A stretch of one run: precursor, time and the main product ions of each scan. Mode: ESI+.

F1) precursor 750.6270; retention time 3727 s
#1 '183.9744': 100
#2 '184.9635': 30
#3 '185.9599': 11
#4 '364.2626': 11
#5 '387.3569': 5
#6 '390.2541': 7
#7 '609.6150': 4
#8 '626.6537': 39
#9 '732.6371': 5

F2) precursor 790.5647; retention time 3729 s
#1 '183.9966': 100
#2 '184.9949': 16
#3 '186.0730': 5
#4 '605.6617': 60
#5 '731.7021': 3

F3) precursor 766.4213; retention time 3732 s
#1 '95.0851': 6
#2 '120.9660': 23
#3 '146.9816': 22
#4 '164.0082': 28
#5 '184.0731': 100
#6 '185.0769': 5
#7 '279.2676': 8
#8 '293.2847': 5
#9 '307.2990': 7
#10 '603.5768': 6
#11 '625.5571': 7
#12 '668.4722': 8
#13 '707.4993': 13
#14 '723.5295': 21

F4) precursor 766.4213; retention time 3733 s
#1 '183.9409': 12
#2 '414.3408': 5
#3 '428.3777': 4
#4 '603.6059': 5
#5 '625.5579': 19
#6 '642.6918': 4
#7 '643.6163': 4
#8 '668.5898': 19
#9 '707.5043': 69
#10 '723.5629': 100
#11 '748.7424': 5
#12 '749.6158': 4

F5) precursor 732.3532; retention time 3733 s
#1 '111.9517': 2
#2 '120.0557': 2
#3 '147.0396': 2
#4 '148.9563': 1
#5 '184.0731': 48
#6 '288.3494': 2
#7 '384.7709': 2
#8 '387.2116': 2
#9 '483.7701': 2
#10 '596.7609': 2
#11 '656.4905': 2
#12 '732.3537': 100

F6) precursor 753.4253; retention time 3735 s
#1 '361.3077': 18
#2 '362.2919': 14
#3 '364.3150': 9
#4 '365.2943': 12
#5 '392.3231': 71
#6 '393.3180': 63
#7 '414.2965': 19
#8 '612.6564': 24
#9 '628.6788': 30
#10 '629.6663': 32
#11 '655.7369': 16
#12 '709.5732': 100
#13 '710.6394': 88
#14 '735.6538': 31

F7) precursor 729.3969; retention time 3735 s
#1 '335.6760': 17
#2 '338.1889': 14
#3 '340.1307': 31
#4 '342.0180': 34
#5 '353.4388': 73
#6 '390.4323': 20
#7 '391.3552': 21
#8 '561.7440': 18
#9 '588.4772': 16
#10 '670.5366': 25
#11 '686.4600': 12
#12 '710.6877': 40
#13 '711.7199': 65
#14 '712.4761': 100

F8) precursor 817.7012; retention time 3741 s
#1 '184.0076': 100
#2 '184.9819': 21
#3 '186.0031': 6
#4 '799.7603': 11

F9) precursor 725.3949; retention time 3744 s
#1 '333.3371': 28
#2 '340.0151': 24
#3 '351.3412': 100
#4 '706.3274': 4
#5 '707.8172': 19
#6 '708.4360': 44

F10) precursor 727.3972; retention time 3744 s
#1 '179.1200': 3
#2 '334.4048': 11
#3 '339.8936': 14
#4 '341.1176': 12
#5 '342.0191': 18
#6 '351.3873': 100
#7 '353.3809': 62
#8 '366.3387': 5
#9 '566.6740': 4
#10 '668.7572': 15
#11 '707.2558': 3
#12 '708.5337': 4
#13 '709.7512': 61
#14 '710.4990': 100

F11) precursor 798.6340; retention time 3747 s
#1 '184.0085': 24
#2 '737.6875': 10
#3 '738.6566': 100
#4 '739.6381': 54

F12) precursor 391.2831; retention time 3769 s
#1 '71.0238': 14
#2 '113.0203': 33
#3 '148.9404': 100
#4 '167.0226': 17
#5 '260.9586': 15
#6 '279.1490': 96
#7 '294.2678': 12
#8 '373.4086': 7

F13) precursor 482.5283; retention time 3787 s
#1 '226.2352': 3
#2 '268.3158': 3
#3 '352.4113': 5
#4 '465.4944': 100

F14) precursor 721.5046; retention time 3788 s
#1 '183.9721': 100
#2 '185.0425': 18
#3 '580.7249': 8
#4 '597.6007': 6
#5 '606.6213': 5
#6 '618.5643': 4
#7 '661.5551': 7
#8 '663.7993': 6
#9 '702.9503': 9
#10 '703.7375': 22
#11 '704.7088': 11

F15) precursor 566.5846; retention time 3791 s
#1 '267.2593': 100
#2 '268.2230': 6
#3 '295.2820': 3
#4 '300.3286': 15
#5 '548.6340': 5
#6 '549.5773': 3

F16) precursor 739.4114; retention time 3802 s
#1 '339.9959': 25
#2 '347.3965': 35
#3 '364.1607': 3
#4 '365.3754': 100
#5 '592.6695': 15
#6 '593.6047': 4
#7 '614.7349': 10
#8 '618.6987': 15
#9 '619.7779': 6
#10 '640.6581': 13
#11 '641.6159': 8
#12 '720.4054': 3
#13 '721.8177': 26
#14 '722.5662': 39

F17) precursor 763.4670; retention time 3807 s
#1 '183.9701': 34
#2 '184.9791': 5
#3 '283.0045': 6
#4 '284.0043': 4
#5 '321.9747': 23
#6 '389.3913': 42
#7 '407.4078': 100
#8 '506.2090': 7
#9 '507.2039': 6
#10 '508.2232': 5
#11 '621.6717': 6
#12 '639.6225': 4
#13 '746.2455': 36
#14 '763.4626': 13

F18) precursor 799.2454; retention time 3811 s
#1 '183.9228': 76
#2 '591.6522': 4
#3 '615.6533': 4
#4 '657.6402': 8
#5 '658.7406': 7
#6 '711.8968': 3
#7 '738.5698': 18
#8 '739.5834': 100
#9 '740.6401': 25
#10 '755.5942': 5
#11 '780.7503': 7
#12 '781.6421': 11

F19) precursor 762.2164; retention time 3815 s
#1 '183.9904': 88
#2 '281.0790': 31
#3 '282.0621': 26
#4 '283.0161': 39
#5 '284.0784': 15
#6 '431.1183': 26
#7 '432.1476': 16
#8 '433.0828': 23
#9 '505.1334': 57
#10 '506.1063': 36
#11 '507.1405': 52
#12 '619.8726': 17
#13 '620.6638': 100
#14 '621.6564': 38

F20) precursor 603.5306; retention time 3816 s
#1 '585.5563': 100

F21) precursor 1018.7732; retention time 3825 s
#1 '291.2509': 22
#2 '686.3893': 25
#3 '826.7281': 24
#4 '836.8220': 27
#5 '856.8104': 54
#6 '878.6334': 26
#7 '888.9471': 23
#8 '923.7225': 31
#9 '931.7953': 39
#10 '944.9138': 28
#11 '958.7403': 40
#12 '960.6436': 29
#13 '1000.9326': 100
#14 '1010.7418': 23

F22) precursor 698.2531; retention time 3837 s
#1 '147.0653': 13
#2 '149.0446': 41
#3 '167.0551': 5
#4 '207.0319': 23
#5 '209.0114': 4
#6 '221.0840': 100
#7 '225.0425': 52
#8 '239.0947': 27
#9 '281.0506': 40
#10 '295.1026': 32
#11 '299.0610': 25
#12 '311.2940': 4
#13 '355.0694': 8
#14 '369.1209': 14

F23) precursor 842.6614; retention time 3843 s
#1 '183.9744': 100
#2 '185.0715': 4
#3 '657.6478': 5
#4 '782.5918': 4
#5 '783.6357': 6
#6 '784.7131': 3
#7 '824.7645': 13

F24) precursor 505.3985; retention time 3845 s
#1 '193.2338': 8
#2 '281.2810': 8
#3 '309.3501': 6
#4 '319.3662': 6
#5 '423.3612': 6
#6 '445.4405': 26
#7 '446.5040': 6
#8 '447.4156': 7
#9 '449.4869': 9
#10 '461.4943': 8
#11 '487.5422': 100
#12 '488.5705': 17
#13 '496.8900': 12
#14 '497.5854': 10

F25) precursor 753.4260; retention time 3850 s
#1 '340.0115': 19
#2 '361.4133': 33
#3 '379.3894': 100
#4 '736.2850': 39

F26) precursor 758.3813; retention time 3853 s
#1 '184.0731': 37
#2 '281.0509': 1
#3 '339.2889': 20
#4 '340.2919': 2
#5 '364.2602': 2
#6 '367.3203': 19
#7 '368.3236': 3
#8 '392.2919': 3
#9 '395.3513': 14
#10 '396.3552': 2
#11 '420.3231': 3
#12 '758.3824': 100

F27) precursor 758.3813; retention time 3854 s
#1 '184.0239': 15
#2 '281.0811': 6
#3 '339.3127': 16
#4 '364.2826': 59
#5 '367.3500': 21
#6 '390.3232': 5
#7 '392.3170': 87
#8 '395.3744': 16
#9 '420.3688': 100
#10 '446.3754': 5
#11 '448.4122': 5
#12 '503.1258': 6
#13 '739.8739': 4
#14 '740.7341': 37

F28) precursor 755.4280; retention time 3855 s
#1 '340.0445': 21
#2 '341.0061': 13
#3 '341.9952': 20
#4 '362.4181': 23
#5 '363.4269': 41
#6 '377.9820': 6
#7 '379.3577': 100
#8 '380.4044': 62
#9 '381.4272': 66
#10 '711.5594': 4
#11 '735.7408': 4
#12 '736.6732': 8
#13 '737.7030': 27
#14 '738.4027': 88

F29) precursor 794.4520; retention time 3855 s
#1 '146.9814': 16
#2 '164.0081': 5
#3 '184.0729': 100
#4 '307.2992': 4
#5 '589.5542': 5
#6 '611.5353': 3
#7 '670.6107': 4
#8 '735.5281': 14
#9 '751.5583': 6

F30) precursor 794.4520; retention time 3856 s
#1 '183.9789': 20
#2 '653.6900': 12
#3 '670.7592': 9
#4 '734.6493': 4
#5 '735.5685': 100
#6 '736.1934': 3
#7 '751.7065': 30
#8 '776.8152': 4

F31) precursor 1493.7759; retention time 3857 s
#1 '599.5825': 26
#2 '790.5225': 53
#3 '851.4775': 38
#4 '876.3428': 27
#5 '877.4746': 53
#6 '879.5236': 100
#7 '895.6483': 26
#8 '920.4287': 41
#9 '928.9036': 36
#10 '1213.9471': 25
#11 '1269.0961': 27
#12 '1291.2797': 35
#13 '1405.8812': 21
#14 '1456.2939': 33

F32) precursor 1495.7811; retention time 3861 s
#1 '313.9235': 40
#2 '621.6910': 39
#3 '623.5909': 39
#4 '871.5446': 32
#5 '873.5377': 96
#6 '877.4935': 35
#7 '895.7025': 61
#8 '896.6725': 41
#9 '897.7023': 100
#10 '923.5122': 47
#11 '1327.8296': 46
#12 '1349.7637': 32
#13 '1435.8081': 55
#14 '1478.2792': 33

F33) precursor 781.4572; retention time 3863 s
#1 '392.3107': 13
#2 '393.3959': 10
#3 '420.3389': 18
#4 '421.3702': 16
#5 '639.6797': 24
#6 '640.6921': 80
#7 '656.6974': 59
#8 '657.7519': 21
#9 '683.6797': 38
#10 '721.5229': 33
#11 '722.5635': 25
#12 '737.5928': 100
#13 '738.6157': 86
#14 '763.6956': 26

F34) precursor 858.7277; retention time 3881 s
#1 '184.0662': 26
#2 '474.4357': 31
#3 '496.5939': 12
#4 '659.7662': 8
#5 '673.7031': 15
#6 '717.6973': 16
#7 '771.6299': 9
#8 '798.6518': 9
#9 '799.7469': 13
#10 '815.6606': 100
#11 '816.7548': 17
#12 '840.8080': 38
#13 '841.7778': 9
#14 '850.5911': 9

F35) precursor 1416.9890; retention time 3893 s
#1 '467.4637': 45
#2 '642.4253': 58
#3 '714.4300': 54
#4 '924.2235': 43
#5 '1092.6205': 48
#6 '1153.0385': 57
#7 '1242.8151': 43
#8 '1326.2950': 53
#9 '1328.3958': 44
#10 '1331.8291': 100
#11 '1356.9426': 48
#12 '1372.6356': 45
#13 '1399.1261': 63
#14 '1399.9100': 44

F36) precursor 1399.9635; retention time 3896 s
#1 '565.1978': 36
#2 '822.6217': 35
#3 '851.4266': 62
#4 '1017.8861': 57
#5 '1024.1708': 44
#6 '1176.4672': 40
#7 '1195.9717': 33
#8 '1243.0658': 37
#9 '1263.5155': 61
#10 '1353.2842': 45
#11 '1364.3746': 51
#12 '1365.5667': 40
#13 '1382.1360': 38
#14 '1382.9265': 100

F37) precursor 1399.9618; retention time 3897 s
#1 '777.6887': 43
#2 '837.5729': 88
#3 '847.5649': 38
#4 '848.6387': 34
#5 '851.5424': 81
#6 '1133.8639': 37
#7 '1298.3020': 66
#8 '1311.9960': 31
#9 '1315.0269': 40
#10 '1331.1825': 35
#11 '1339.3156': 63
#12 '1368.4045': 45
#13 '1371.0579': 37
#14 '1382.2705': 100

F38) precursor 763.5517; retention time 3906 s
#1 '183.9649': 100
#2 '184.9613': 25
#3 '186.0624': 7
#4 '577.7654': 8
#5 '578.6859': 34
#6 '617.7189': 29
#7 '622.7294': 12
#8 '639.6402': 31
#9 '664.4557': 11
#10 '703.6721': 8
#11 '727.8424': 9
#12 '728.8221': 10
#13 '745.5441': 43
#14 '746.4410': 18

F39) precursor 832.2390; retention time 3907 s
#1 '149.0447': 28
#2 '184.0731': 28
#3 '221.0842': 47
#4 '225.0427': 15
#5 '239.0949': 14
#6 '266.9988': 11
#7 '281.0509': 46
#8 '285.0094': 19
#9 '299.0615': 29
#10 '341.0173': 25
#11 '355.0697': 100
#12 '359.0283': 17
#13 '400.9840': 11
#14 '415.0365': 24

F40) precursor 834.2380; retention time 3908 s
#1 '149.0446': 49
#2 '184.0731': 44
#3 '221.0841': 66
#4 '225.0427': 21
#5 '239.0948': 21
#6 '281.0508': 57
#7 '282.0513': 21
#8 '283.0482': 22
#9 '285.0096': 24
#10 '299.0613': 34
#11 '341.0177': 25
#12 '355.0697': 100
#13 '356.0699': 49
#14 '357.0673': 70

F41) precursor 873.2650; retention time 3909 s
#1 '146.9816': 20
#2 '184.0730': 100
#3 '187.2334': 3
#4 '225.7556': 4
#5 '274.9706': 15
#6 '309.2798': 14
#7 '531.7040': 4
#8 '599.5034': 10
#9 '618.5053': 3
#10 '674.9377': 4
#11 '689.5849': 13
#12 '690.5809': 5
#13 '813.5751': 20
#14 '814.5739': 9

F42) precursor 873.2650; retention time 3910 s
#1 '184.0594': 5
#2 '309.2794': 8
#3 '464.3638': 6
#4 '492.4453': 4
#5 '599.5762': 29
#6 '687.7875': 18
#7 '688.7944': 5
#8 '771.6664': 4
#9 '813.5740': 100
#10 '814.7145': 38
#11 '829.6991': 7
#12 '854.8389': 18
#13 '855.8467': 16
#14 '856.8047': 6

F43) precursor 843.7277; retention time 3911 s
#1 '184.0019': 100
#2 '184.9541': 4
#3 '702.8052': 10
#4 '783.6905': 4
#5 '784.7859': 3
#6 '825.8090': 15

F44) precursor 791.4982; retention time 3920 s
#1 '184.0282': 19
#2 '185.0182': 4
#3 '322.0102': 23
#4 '417.4769': 46
#5 '434.4044': 3
#6 '435.4786': 100
#7 '605.6929': 4
#8 '606.6669': 37
#9 '645.7738': 4
#10 '667.8474': 5
#11 '693.6757': 4
#12 '772.7562': 5
#13 '774.2783': 33

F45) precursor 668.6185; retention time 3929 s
#1 '266.2839': 11
#2 '284.2943': 17
#3 '384.3827': 8
#4 '632.6334': 7
#5 '650.6435': 100

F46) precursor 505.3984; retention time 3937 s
#1 '137.1233': 7
#2 '151.1165': 12
#3 '239.2793': 6
#4 '249.2822': 6
#5 '281.1764': 6
#6 '295.3500': 7
#7 '351.3250': 8
#8 '379.4343': 15
#9 '393.4265': 8
#10 '447.3223': 10
#11 '469.4944': 7
#12 '487.5082': 100
#13 '488.5817': 21
#14 '497.0099': 17

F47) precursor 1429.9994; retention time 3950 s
#1 '577.8090': 36
#2 '601.6185': 43
#3 '602.6299': 84
#4 '851.6399': 75
#5 '852.6888': 64
#6 '905.6857': 38
#7 '1184.0999': 41
#8 '1305.4872': 46
#9 '1347.5566': 78
#10 '1385.4368': 43
#11 '1399.0741': 67
#12 '1410.3986': 47
#13 '1411.2126': 45
#14 '1412.0325': 100

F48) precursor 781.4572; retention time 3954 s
#1 '340.0005': 15
#2 '389.4565': 38
#3 '407.4227': 100
#4 '763.0825': 3
#5 '764.4438': 27

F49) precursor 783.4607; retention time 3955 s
#1 '340.0036': 19
#2 '342.0428': 16
#3 '389.4200': 43
#4 '391.4521': 32
#5 '407.4194': 100
#6 '408.4808': 78
#7 '409.4769': 71
#8 '599.6723': 10
#9 '723.5749': 79
#10 '724.5685': 39
#11 '739.7537': 10
#12 '764.7466': 10
#13 '765.6561': 27
#14 '766.4853': 42

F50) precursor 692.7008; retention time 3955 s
#1 '184.0219': 32
#2 '266.1391': 3
#3 '309.3099': 8
#4 '398.3751': 5
#5 '462.4381': 4
#6 '497.2852': 3
#7 '590.7357': 3
#8 '605.6655': 4
#9 '632.6876': 10
#10 '634.7753': 47
#11 '657.7818': 7
#12 '674.6827': 100
#13 '675.7559': 54

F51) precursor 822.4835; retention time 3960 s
#1 '184.0016': 30
#2 '431.6775': 4
#3 '440.5066': 5
#4 '763.6476': 100
#5 '779.7494': 3
#6 '804.5108': 8

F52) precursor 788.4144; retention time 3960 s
#1 '184.0200': 68
#2 '392.3572': 8
#3 '393.3692': 8
#4 '449.4542': 5
#5 '450.4804': 3
#6 '603.7119': 3
#7 '647.7300': 100
#8 '770.7684': 6

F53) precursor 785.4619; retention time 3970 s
#1 '184.0678': 23
#2 '263.2553': 11
#3 '409.4227': 47
#4 '621.8477': 13
#5 '703.5905': 18
#6 '723.6036': 19
#7 '725.0273': 18
#8 '725.6993': 75
#9 '726.7670': 27
#10 '727.8089': 29
#11 '741.7054': 39
#12 '766.8023': 29
#13 '767.7690': 100
#14 '768.4543': 55

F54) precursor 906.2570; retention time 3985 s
#1 '147.0655': 24
#2 '149.0447': 80
#3 '184.0732': 61
#4 '221.0842': 88
#5 '225.0428': 58
#6 '239.0949': 27
#7 '266.9987': 35
#8 '281.0510': 77
#9 '285.0095': 58
#10 '299.0615': 51
#11 '341.0174': 100
#12 '355.0698': 54
#13 '359.0283': 69
#14 '400.9840': 29

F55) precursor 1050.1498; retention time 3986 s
#1 '524.5761': 49
#2 '525.5793': 100
#3 '526.5824': 57
#4 '527.5860': 4

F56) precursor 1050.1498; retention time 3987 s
#1 '524.7086': 58
#2 '525.6171': 100
#3 '526.5469': 43

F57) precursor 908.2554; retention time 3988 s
#1 '149.0446': 63
#2 '221.0841': 97
#3 '225.0426': 37
#4 '239.0942': 25
#5 '281.0508': 56
#6 '299.0609': 37
#7 '341.0170': 76
#8 '342.0177': 34
#9 '343.0153': 40
#10 '355.0693': 100
#11 '356.0700': 43
#12 '357.0664': 54
#13 '359.0285': 54
#14 '361.0258': 26

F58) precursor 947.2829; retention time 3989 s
#1 '524.7024': 22
#2 '664.7310': 16
#3 '691.6863': 20
#4 '864.7120': 15
#5 '865.8741': 22
#6 '884.8954': 15
#7 '887.0811': 14
#8 '887.9094': 37
#9 '889.0214': 21
#10 '910.8918': 29
#11 '911.8308': 19
#12 '915.4714': 13
#13 '928.9116': 100
#14 '929.9761': 96

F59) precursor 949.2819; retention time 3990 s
#1 '425.1190': 18
#2 '763.5919': 21
#3 '840.2432': 18
#4 '863.9521': 51
#5 '864.8202': 33
#6 '866.7400': 19
#7 '867.8022': 30
#8 '873.8201': 21
#9 '889.7287': 21
#10 '890.8475': 25
#11 '913.5471': 25
#12 '930.8890': 81
#13 '931.9143': 100
#14 '932.8801': 25

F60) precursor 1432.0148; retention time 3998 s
#1 '604.8033': 45
#2 '853.5665': 43
#3 '859.7119': 35
#4 '871.6896': 38
#5 '883.7776': 28
#6 '897.7363': 22
#7 '1004.8004': 21
#8 '1346.2751': 36
#9 '1374.4193': 22
#10 '1386.4556': 23
#11 '1387.1396': 27
#12 '1388.0513': 37
#13 '1414.2928': 100
#14 '1415.1309': 37

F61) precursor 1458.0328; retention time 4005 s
#1 '577.4254': 39
#2 '602.6407': 80
#3 '603.6605': 41
#4 '604.5882': 95
#5 '606.7190': 36
#6 '820.7715': 35
#7 '852.6589': 44
#8 '853.7258': 34
#9 '857.7438': 36
#10 '877.6241': 34
#11 '878.7250': 37
#12 '879.5909': 100
#13 '1398.3217': 62
#14 '1446.7393': 49

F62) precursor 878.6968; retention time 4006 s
#1 '184.0114': 100
#2 '274.9833': 4
#3 '592.6044': 6
#4 '603.8132': 6
#5 '604.6249': 39
#6 '737.6770': 8
#7 '818.6527': 7
#8 '819.8402': 32
#9 '835.7579': 4
#10 '860.7910': 6
#11 '861.6367': 4

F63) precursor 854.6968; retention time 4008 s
#1 '184.0036': 100
#2 '655.7148': 3
#3 '713.7766': 11
#4 '794.7154': 4
#5 '795.7202': 20
#6 '811.6770': 8
#7 '836.7374': 5

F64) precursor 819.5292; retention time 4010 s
#1 '183.9449': 31
#2 '184.9604': 7
#3 '322.0846': 15
#4 '445.5222': 51
#5 '463.4868': 100
#6 '634.6734': 7
#7 '678.7487': 3
#8 '801.0920': 5
#9 '802.2320': 24

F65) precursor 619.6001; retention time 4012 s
#1 '134.9992': 6
#2 '149.1253': 5
#3 '151.0681': 5
#4 '165.0642': 5
#5 '177.1664': 5
#6 '205.2004': 6
#7 '247.2736': 5
#8 '275.1958': 5
#9 '297.2475': 7
#10 '345.3454': 48
#11 '363.3498': 100
#12 '373.3937': 6
#13 '391.4149': 12
#14 '601.7227': 16

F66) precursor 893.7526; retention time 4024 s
#1 '101.1272': 4
#2 '140.1843': 3
#3 '146.9815': 33
#4 '170.0262': 4
#5 '184.0730': 100
#6 '185.0767': 10
#7 '222.8891': 3
#8 '339.9886': 4
#9 '370.3971': 4
#10 '524.5758': 73
#11 '550.1205': 4
#12 '688.6273': 10
#13 '709.6107': 7
#14 '710.6121': 21

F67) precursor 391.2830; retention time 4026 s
#1 '71.0349': 10
#2 '113.0680': 31
#3 '148.9494': 100
#4 '166.9722': 21
#5 '261.0932': 20
#6 '279.1398': 98
#7 '294.3508': 6
#8 '373.3718': 8
#9 '374.4117': 3

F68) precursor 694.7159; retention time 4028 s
#1 '311.3560': 12
#2 '313.3054': 10
#3 '439.4330': 8
#4 '499.6970': 14
#5 '537.4120': 7
#6 '571.4923': 11
#7 '620.6682': 13
#8 '634.5281': 9
#9 '636.5745': 99
#10 '637.5522': 8
#11 '659.6237': 19
#12 '660.8071': 10
#13 '676.8477': 100
#14 '677.7754': 59

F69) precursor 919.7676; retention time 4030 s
#1 '92.9888': 6
#2 '127.8589': 7
#3 '146.9811': 10
#4 '184.0729': 100
#5 '186.0334': 6
#6 '211.8063': 6
#7 '238.1118': 7
#8 '358.0845': 6
#9 '412.4840': 6
#10 '550.5895': 24
#11 '639.1461': 10
#12 '703.8232': 8
#13 '777.5734': 7
#14 '832.5915': 13

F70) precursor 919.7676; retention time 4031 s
#1 '550.7330': 50
#2 '639.1234': 31
#3 '663.6049': 20
#4 '819.0322': 15
#5 '832.9083': 22
#6 '837.7164': 17
#7 '856.9232': 16
#8 '859.9042': 39
#9 '860.7454': 54
#10 '861.6419': 28
#11 '884.8771': 14
#12 '901.2379': 34
#13 '901.8596': 100
#14 '902.8516': 28

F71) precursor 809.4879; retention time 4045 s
#1 '339.9934': 15
#2 '417.4718': 47
#3 '435.4299': 100
#4 '791.6655': 8
#5 '792.4797': 15

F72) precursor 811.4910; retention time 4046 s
#1 '340.0401': 21
#2 '341.0678': 9
#3 '342.0586': 12
#4 '417.3873': 40
#5 '418.4775': 25
#6 '435.4893': 100
#7 '436.4965': 40
#8 '437.4582': 98
#9 '751.5249': 9
#10 '752.6269': 5
#11 '767.8162': 3
#12 '792.9614': 6
#13 '794.2842': 50

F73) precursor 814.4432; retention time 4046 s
#1 '109.1010': 3
#2 '184.0730': 100
#3 '339.2888': 31
#4 '341.3025': 3
#5 '367.3204': 5
#6 '392.2884': 4
#7 '395.3513': 7
#8 '423.3831': 26
#9 '451.4150': 7
#10 '476.3858': 7
#11 '814.4442': 47

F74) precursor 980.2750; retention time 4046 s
#1 '147.0653': 22
#2 '149.0447': 69
#3 '221.0841': 92
#4 '225.0426': 51
#5 '239.0949': 28
#6 '281.0508': 99
#7 '285.0092': 24
#8 '299.0613': 68
#9 '341.0171': 100
#10 '355.0694': 87
#11 '359.0280': 63
#12 '400.9840': 16
#13 '415.0362': 48
#14 '429.0877': 23

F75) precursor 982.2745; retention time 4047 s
#1 '147.0654': 36
#2 '149.0446': 100
#3 '207.0323': 27
#4 '221.0839': 92
#5 '225.0428': 61
#6 '239.0941': 31
#7 '281.0508': 89
#8 '282.0508': 29
#9 '283.0478': 28
#10 '285.0089': 43
#11 '299.0611': 62
#12 '341.0169': 71
#13 '355.0688': 30
#14 '359.0274': 40

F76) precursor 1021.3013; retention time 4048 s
#1 '585.5492': 28
#2 '613.7551': 34
#3 '660.6742': 15
#4 '877.0127': 24
#5 '936.0904': 20
#6 '959.9719': 19
#7 '961.9440': 22
#8 '962.9115': 81
#9 '963.8210': 23
#10 '975.9930': 23
#11 '986.9631': 21
#12 '1004.0769': 100
#13 '1004.9449': 47
#14 '1005.7878': 22

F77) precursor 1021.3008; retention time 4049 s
#1 '390.1226': 45
#2 '524.6800': 24
#3 '612.7153': 43
#4 '613.6938': 59
#5 '614.7640': 19
#6 '658.6019': 69
#7 '659.8612': 40
#8 '909.0535': 26
#9 '960.6999': 60
#10 '961.7878': 67
#11 '962.7672': 27
#12 '964.0245': 31
#13 '1002.9550': 100
#14 '1004.0011': 68

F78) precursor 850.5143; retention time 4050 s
#1 '97.1004': 5
#2 '111.1171': 3
#3 '125.0000': 5
#4 '146.9814': 41
#5 '184.0729': 100
#6 '645.6187': 26
#7 '667.5977': 19
#8 '674.9536': 3
#9 '791.5915': 60

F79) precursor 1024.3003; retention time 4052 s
#1 '442.4686': 30
#2 '567.8088': 16
#3 '771.8914': 14
#4 '795.8276': 16
#5 '865.8522': 14
#6 '962.1511': 15
#7 '964.0970': 55
#8 '965.1963': 27
#9 '965.9783': 27
#10 '992.0781': 19
#11 '997.3219': 14
#12 '1006.0818': 100
#13 '1007.0795': 90
#14 '1008.1602': 15

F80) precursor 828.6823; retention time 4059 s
#1 '184.0233': 100
#2 '687.7645': 4
#3 '768.7869': 4
#4 '769.7343': 5
#5 '810.7267': 8
#6 '811.8053': 4

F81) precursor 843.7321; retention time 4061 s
#1 '183.9763': 100
#2 '184.8850': 4
#3 '702.7974': 5
#4 '719.7684': 5
#5 '783.7901': 4
#6 '784.8161': 3
#7 '825.8159': 37

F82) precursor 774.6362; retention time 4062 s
#1 '183.9903': 100
#2 '390.3810': 4
#3 '538.6245': 27
#4 '633.7083': 9
#5 '731.7051': 9
#6 '756.0676': 3
#7 '756.8666': 13
#8 '757.6963': 6

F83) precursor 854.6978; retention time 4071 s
#1 '183.9803': 100
#2 '184.8502': 3
#3 '553.5493': 5
#4 '579.7455': 4
#5 '607.7432': 3
#6 '691.7298': 5
#7 '713.7202': 5
#8 '769.6552': 3
#9 '794.6089': 6
#10 '795.7470': 25
#11 '796.8326': 4
#12 '811.7388': 4
#13 '837.0099': 8
#14 '837.8034': 5

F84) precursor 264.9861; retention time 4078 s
#1 '221.9920': 4
#2 '222.9765': 100
#3 '223.9778': 76
#4 '224.9786': 19
#5 '264.9866': 83

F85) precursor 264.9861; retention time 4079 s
#1 '123.0277': 7
#2 '135.1029': 4
#3 '137.1088': 6
#4 '149.1458': 7
#5 '151.1825': 5
#6 '163.1278': 8
#7 '191.1091': 6
#8 '205.2027': 7
#9 '206.1026': 12
#10 '209.1453': 5
#11 '223.1103': 11
#12 '229.1660': 6
#13 '247.1736': 100
#14 '248.0802': 13

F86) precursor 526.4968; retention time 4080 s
#1 '268.2999': 1
#2 '269.3031': 1
#3 '296.3310': 1
#4 '297.3344': 1
#5 '507.5691': 1
#6 '526.4980': 100

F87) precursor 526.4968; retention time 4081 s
#1 '525.7531': 28
#2 '526.5634': 100

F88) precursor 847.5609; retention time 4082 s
#1 '183.9595': 9
#2 '321.9512': 14
#3 '473.5488': 61
#4 '491.5361': 100
#5 '662.7697': 16
#6 '787.8471': 3
#7 '788.9404': 6
#8 '829.0988': 5
#9 '829.9697': 17
#10 '830.7040': 13

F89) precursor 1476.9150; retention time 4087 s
#1 '600.7239': 7
#2 '601.6722': 30
#3 '602.6812': 26
#4 '855.5682': 10
#5 '873.4944': 13
#6 '874.6051': 26
#7 '875.5232': 81
#8 '876.6141': 100
#9 '877.6277': 10
#10 '881.5344': 10
#11 '882.6316': 10
#12 '884.5764': 9
#13 '899.5182': 15
#14 '900.7028': 10

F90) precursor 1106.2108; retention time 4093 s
#1 '296.3311': 5
#2 '297.3345': 3
#3 '552.6082': 53
#4 '553.6109': 100
#5 '554.6139': 48
#6 '555.6151': 4

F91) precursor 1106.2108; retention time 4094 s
#1 '552.8467': 87
#2 '553.5797': 100
#3 '554.4316': 28

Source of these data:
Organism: Homo sapiens
Acquired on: LTQ Orbitrap Velos
Study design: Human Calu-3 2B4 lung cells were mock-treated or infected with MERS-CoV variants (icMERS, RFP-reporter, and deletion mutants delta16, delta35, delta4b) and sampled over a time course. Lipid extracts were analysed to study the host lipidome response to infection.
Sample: treatment: mock infection; method: lipidomics, positive mode; material: Calu-3 2B4 cells; time: 0 hours
Dataset: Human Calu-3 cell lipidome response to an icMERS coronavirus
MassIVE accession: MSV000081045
